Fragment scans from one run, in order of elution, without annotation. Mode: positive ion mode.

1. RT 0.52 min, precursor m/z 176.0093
76.9972; 37
86.0032; 54
86.0780; 6
86.9930; 21
90.9813; 10
95.0083; 100
95.9771; 8
96.0032; 7
96.0644; 3
103.9884; 5
104.0154; 79
104.1158; 4
107.0000; 7
115.9866; 4
116.0081; 7
116.9950; 7
118.0030; 6
118.9460; 5
125.0104; 44
137.0025; 7
146.0059; 18

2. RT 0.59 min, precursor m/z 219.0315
95.0080; 8
97.0013; 3
99.0021; 6
111.0150; 6
120.0206; 15
129.0269; 60
138.0308; 100
140.0032; 9
143.1602; 5
150.0233; 13
151.0198; 7
152.0225; 7
156.0315; 6
158.0185; 7
158.8268; 7
159.0280; 64
178.0255; 7
188.9991; 5
189.0179; 10
204.2038; 7
207.0119; 6

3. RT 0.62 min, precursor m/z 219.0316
87.9956; 11
99.0049; 7
108.0840; 10
110.0135; 12
111.0135; 8
116.9947; 4
120.0205; 28
129.0271; 98
133.1409; 6
138.0291; 100
139.9934; 5
142.9689; 6
147.0562; 8
149.9998; 7
150.0234; 32
159.0287; 71
160.0284; 7
161.0137; 4
168.0322; 8
207.0100; 9

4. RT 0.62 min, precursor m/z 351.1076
125.0684; 7
128.9480; 4
140.0262; 5
152.0236; 4
165.0649; 4
187.0474; 100
188.0499; 4
196.0548; 4
197.0537; 4
201.0273; 4
202.0330; 4
211.9681; 5
217.0540; 5
217.0887; 4
245.0495; 16
274.9934; 5
291.0075; 13

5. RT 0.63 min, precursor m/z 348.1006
102.0081; 6
110.9702; 5
129.0274; 19
138.0311; 41
142.9993; 6
150.0310; 10
165.0671; 41
166.0682; 23
167.0708; 23
172.8855; 11
181.0424; 6
190.0516; 5
193.0448; 100
193.1148; 2
202.0509; 61
221.0230; 3
239.0293; 3
243.0382; 3
266.0699; 26
288.0346; 4
293.8931; 4

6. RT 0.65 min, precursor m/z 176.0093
72.9902; 9
77.0018; 19
77.9867; 11
79.0207; 8
86.0047; 53
86.9897; 9
87.9989; 14
95.0080; 100
95.9963; 35
99.0016; 17
104.0153; 45
107.0916; 10
107.9942; 13
116.0042; 70
125.0119; 49
129.0020; 9
140.9881; 15
146.0075; 13

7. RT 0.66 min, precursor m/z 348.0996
100.9621; 12
120.0210; 4
129.1625; 4
135.0549; 3
136.0568; 4
138.0299; 46
138.0577; 3
151.0476; 4
163.0528; 4
165.0651; 55
166.0406; 11
166.0663; 31
167.0679; 21
176.0185; 5
184.0420; 12
184.2246; 11
193.0455; 100
194.0605; 7
202.0480; 81
214.0247; 4
221.0182; 4
230.0383; 6
237.9595; 6
239.0187; 5
243.0237; 9
266.0794; 5
269.9670; 4

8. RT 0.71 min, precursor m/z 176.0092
77.0001; 11
86.0028; 94
86.9944; 21
95.0098; 100
96.0052; 10
98.9681; 8
104.0142; 67
116.0041; 55
117.0086; 6
125.0101; 19
137.0072; 12
146.0097; 22
156.9882; 5
173.9493; 7

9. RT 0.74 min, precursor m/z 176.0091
76.9964; 14
86.0023; 37
86.9910; 19
87.9924; 5
90.9875; 7
95.0073; 100
95.9968; 14
103.8525; 4
104.0137; 73
107.0015; 14
109.9781; 5
110.9728; 5
113.0175; 6
116.0071; 30
117.9995; 6
121.8379; 6
125.0111; 18
146.0080; 20

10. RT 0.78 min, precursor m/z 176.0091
69.9846; 7
77.0008; 7
77.9966; 15
78.9922; 7
86.0019; 32
87.0002; 19
88.9857; 5
95.0069; 100
102.9552; 4
104.0173; 44
105.0150; 9
107.0068; 12
116.0050; 34
117.9977; 11
120.9582; 9
125.0084; 15

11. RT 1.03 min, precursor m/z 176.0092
81.9945; 5
86.0054; 14
86.9931; 11
95.0102; 100
95.9996; 13
104.0138; 30
105.0139; 5
107.0005; 7
113.0069; 8
116.0074; 38
125.0094; 9

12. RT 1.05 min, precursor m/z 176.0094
78.9937; 8
85.9016; 6
86.0026; 20
86.9930; 7
87.9899; 7
95.0092; 100
95.9987; 7
104.0144; 52
107.9926; 10
115.8675; 6
116.0074; 53
125.0121; 14
136.9506; 5
146.0113; 7
155.0159; 8

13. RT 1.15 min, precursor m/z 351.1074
129.0369; 13
131.9546; 7
139.0453; 10
165.0653; 4
167.9517; 5
168.8986; 5
178.8887; 9
185.2314; 9
187.0491; 100
198.0334; 7
202.1116; 7
205.0603; 4
214.9244; 7
245.0519; 5
246.0567; 6
269.0881; 10

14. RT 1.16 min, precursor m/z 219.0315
79.0214; 9
102.0103; 13
120.0104; 7
129.0272; 100
138.0308; 71
140.0123; 13
140.1563; 5
159.0303; 16
170.9923; 6
179.0178; 10
207.0095; 7

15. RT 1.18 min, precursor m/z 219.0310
71.9880; 16
99.0026; 24
110.9439; 8
123.9719; 12
129.0272; 76
132.9917; 15
138.0318; 100
139.0296; 9
141.1333; 5
150.0220; 12
158.0154; 5
159.0275; 52
168.0352; 17
176.0256; 5
180.0264; 11
194.0256; 6

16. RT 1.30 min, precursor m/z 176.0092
72.8921; 5
86.0045; 68
86.1164; 5
88.9700; 3
95.0094; 100
95.0395; 5
100.9825; 6
104.0151; 72
105.0127; 6
106.9943; 8
116.0054; 34
118.0026; 8
118.9925; 10
120.9587; 8
125.0076; 7
146.0058; 14

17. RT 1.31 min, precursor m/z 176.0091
76.9982; 10
85.9860; 12
86.0056; 32
86.9945; 44
94.0236; 13
95.0098; 100
95.0725; 10
95.9958; 10
97.9957; 9
100.0027; 14
104.0137; 60
104.0813; 6
108.0101; 15
112.8509; 14
116.0051; 13
125.0105; 28
126.0090; 11
137.0107; 17
137.0823; 5
146.0085; 10

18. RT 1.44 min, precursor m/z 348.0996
81.9562; 7
84.0370; 11
120.0250; 7
124.0369; 6
129.0242; 50
137.9983; 7
138.0315; 76
138.0565; 7
139.0603; 6
140.0609; 5
153.0349; 6
158.0126; 5
163.0546; 6
165.0204; 5
165.0663; 73
166.0692; 51
167.0710; 26
181.0372; 5
184.0491; 5
185.0336; 4
186.0365; 6
193.0447; 100
202.0516; 35
208.0086; 5
209.9966; 4
243.0260; 6
253.0381; 5
266.0658; 14

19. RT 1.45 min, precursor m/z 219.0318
99.0034; 23
120.0247; 16
129.0271; 98
134.9823; 10
138.0295; 32
140.0237; 16
141.0130; 23
150.0222; 8
159.0055; 17
159.0271; 100
160.0150; 12
161.0228; 11
177.9911; 10
180.0254; 10
207.0032; 6

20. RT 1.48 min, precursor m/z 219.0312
104.0105; 11
105.9955; 10
119.0504; 10
119.9961; 11
120.0542; 10
120.1321; 11
128.8987; 6
129.0257; 91
138.0307; 100
140.0019; 13
150.0278; 33
152.0206; 12
152.9894; 10
159.0039; 5
159.0291; 46
160.9984; 9
171.0020; 7
187.0210; 8
193.0182; 16
205.0264; 8
207.0051; 5
211.0276; 9

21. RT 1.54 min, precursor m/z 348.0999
82.0269; 4
105.0499; 4
108.0414; 3
110.0600; 5
120.0211; 14
128.9835; 5
129.0256; 45
138.0323; 44
138.0513; 23
139.0321; 7
140.0415; 4
164.0524; 4
165.0654; 93
166.0703; 96
167.0684; 26
169.0715; 5
174.0319; 3
184.0396; 3
186.0372; 4
193.0455; 100
193.1218; 3
193.2237; 8
193.2480; 4
202.0501; 76
215.0661; 3
225.0199; 9
243.0302; 16
266.0692; 20

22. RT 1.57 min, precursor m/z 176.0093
76.9989; 10
85.9776; 10
86.0034; 26
87.0035; 8
87.1143; 4
95.0084; 100
104.0137; 51
106.9997; 8
109.9873; 4
110.9965; 6
116.0057; 54
116.1206; 8
120.9632; 7
125.0082; 8
137.9267; 4
146.0086; 8

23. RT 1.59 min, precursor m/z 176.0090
76.9985; 18
79.0205; 5
86.0028; 25
95.0087; 100
95.9720; 8
96.0014; 12
97.9963; 7
104.0146; 55
116.0084; 20
125.0120; 6
129.0085; 7
146.0075; 8
148.0828; 5

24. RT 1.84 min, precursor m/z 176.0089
74.9760; 4
77.0014; 9
77.9900; 6
86.0026; 24
86.9919; 13
87.9333; 4
87.9714; 5
95.0092; 100
96.0011; 10
97.9684; 2
104.0135; 27
106.9982; 4
109.9845; 3
116.0080; 33
116.9944; 4
125.0114; 10
137.0021; 3
146.0077; 8

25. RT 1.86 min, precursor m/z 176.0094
76.9995; 23
77.9874; 6
85.9794; 2
86.0023; 23
86.0706; 8
86.9929; 12
94.9870; 4
95.0086; 100
96.0002; 6
97.0057; 21
104.0135; 45
104.1201; 4
109.0016; 8
116.0056; 49
117.0055; 7
138.9964; 5
146.0058; 17

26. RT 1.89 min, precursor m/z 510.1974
85.0250; 18
86.0952; 11
107.0501; 97
123.0444; 7
128.0298; 9
150.0171; 8
165.0501; 8
168.0666; 12
177.0540; 21
179.0356; 13
186.0857; 12
189.0553; 12
195.0657; 12
206.0900; 14
206.1205; 13
207.0629; 100
214.0608; 12
219.0644; 35
233.1319; 7
256.0731; 8
287.0142; 9
303.0983; 9
313.1057; 56
314.1083; 21
318.1069; 7
331.1158; 23
365.1599; 9
379.1462; 11

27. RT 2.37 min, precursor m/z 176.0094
76.9942; 13
77.9832; 6
86.0022; 55
86.9912; 11
87.9972; 11
89.0016; 8
95.0085; 100
95.0331; 6
95.0970; 3
95.1194; 3
95.9941; 2
96.0110; 5
97.9974; 11
98.0714; 7
103.9933; 9
104.0148; 63
105.0112; 6
107.0015; 14
107.9908; 5
116.0068; 43
118.9482; 9
124.9902; 3
125.0114; 15
129.0082; 4
130.0206; 5
137.0038; 11
146.0063; 9
156.9811; 3

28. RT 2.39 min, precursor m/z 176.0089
76.9986; 4
80.0097; 5
86.0015; 16
95.0092; 100
95.0583; 2
95.9998; 9
97.0085; 1
104.0155; 21
106.9970; 3
115.9014; 4
116.0058; 21
116.9931; 2
120.0044; 5
125.0113; 4
146.0068; 9

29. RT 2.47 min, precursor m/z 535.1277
107.0514; 21
107.0883; 13
177.0572; 12
178.0678; 12
191.0445; 19
196.0807; 10
206.0595; 89
207.0638; 32
215.9738; 12
229.0245; 24
237.0425; 20
238.0325; 23
244.0101; 11
244.0501; 86
245.0482; 12
247.8171; 16
247.9710; 14
252.0040; 29
253.0599; 72
270.0062; 40
271.0102; 19
282.1694; 11
293.0622; 11
321.9892; 10
328.0597; 10
337.9822; 12
338.0782; 100
355.1962; 10

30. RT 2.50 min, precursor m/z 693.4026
91.0588; 7
124.1112; 100
126.1210; 9
134.9868; 5
138.1322; 7
154.9821; 6
191.1013; 12
205.1832; 6
242.1485; 7
246.1558; 6
252.0726; 7
258.1231; 7
305.1023; 6
321.1431; 6
331.0961; 7
347.2007; 10
353.0943; 5
407.1154; 7
415.1267; 6
421.2313; 7
427.2696; 8
437.2578; 7
497.1178; 6
539.1874; 12
563.2632; 6
675.3860; 9
677.3771; 9
693.4013; 35

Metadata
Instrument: Maxis II HD Bruker q-TOF
Sample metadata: material: 4-hydroxybenzaldehyde; run type: standard
Title: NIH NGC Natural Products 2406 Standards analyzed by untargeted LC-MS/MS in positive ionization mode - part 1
